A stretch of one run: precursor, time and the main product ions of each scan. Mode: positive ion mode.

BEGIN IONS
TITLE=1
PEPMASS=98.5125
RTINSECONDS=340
56.9655 100
57.0455 2
END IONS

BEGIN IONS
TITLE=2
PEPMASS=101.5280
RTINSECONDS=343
56.9655 100
59.0610 3
70.0131 16
79.0183 47
88.0235 16
END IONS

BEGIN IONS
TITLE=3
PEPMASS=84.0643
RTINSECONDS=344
56.0502 100
END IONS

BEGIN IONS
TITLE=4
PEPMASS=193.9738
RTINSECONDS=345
58.0658 25
107.0493 17
135.0440 100
152.9469 2
176.0704 3
END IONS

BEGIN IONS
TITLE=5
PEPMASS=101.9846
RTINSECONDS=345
56.9655 100
70.0131 14
79.0183 48
88.0235 24
END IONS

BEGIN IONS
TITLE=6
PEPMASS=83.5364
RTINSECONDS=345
56.0503 100
67.9051 50
76.0762 48
END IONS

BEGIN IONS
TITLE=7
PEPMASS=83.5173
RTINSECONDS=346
56.0501 100
56.9735 39
60.0136 38
END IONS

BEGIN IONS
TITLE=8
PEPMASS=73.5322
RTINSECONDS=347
53.2428 11
56.0502 100
57.0342 28
63.3191 11
71.7714 15
END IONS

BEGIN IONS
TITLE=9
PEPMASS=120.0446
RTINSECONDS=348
59.0736 6
71.0547 21
74.0605 5
84.9105 5
86.8679 5
102.0916 100
120.0445 11
END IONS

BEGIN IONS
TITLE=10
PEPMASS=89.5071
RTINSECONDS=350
61.0291 23
70.0648 4
72.0450 8
72.0813 100
END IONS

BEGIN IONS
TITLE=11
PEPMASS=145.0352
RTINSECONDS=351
60.9872 4
62.9297 5
78.9975 6
97.0079 12
104.0088 4
120.0236 3
121.9661 11
122.0193 100
140.0294 2
145.0351 20
END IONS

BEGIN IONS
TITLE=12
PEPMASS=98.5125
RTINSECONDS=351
56.9655 100
57.0455 3
70.9958 2
END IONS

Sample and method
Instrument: Q Exactive Plus
State: TN
Extract: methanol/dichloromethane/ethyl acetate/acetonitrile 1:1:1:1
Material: backyard soil
Setting: city: Oak Ridge
Method: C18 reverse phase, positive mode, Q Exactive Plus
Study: Universtiy of Oklahoma USA soils 2019
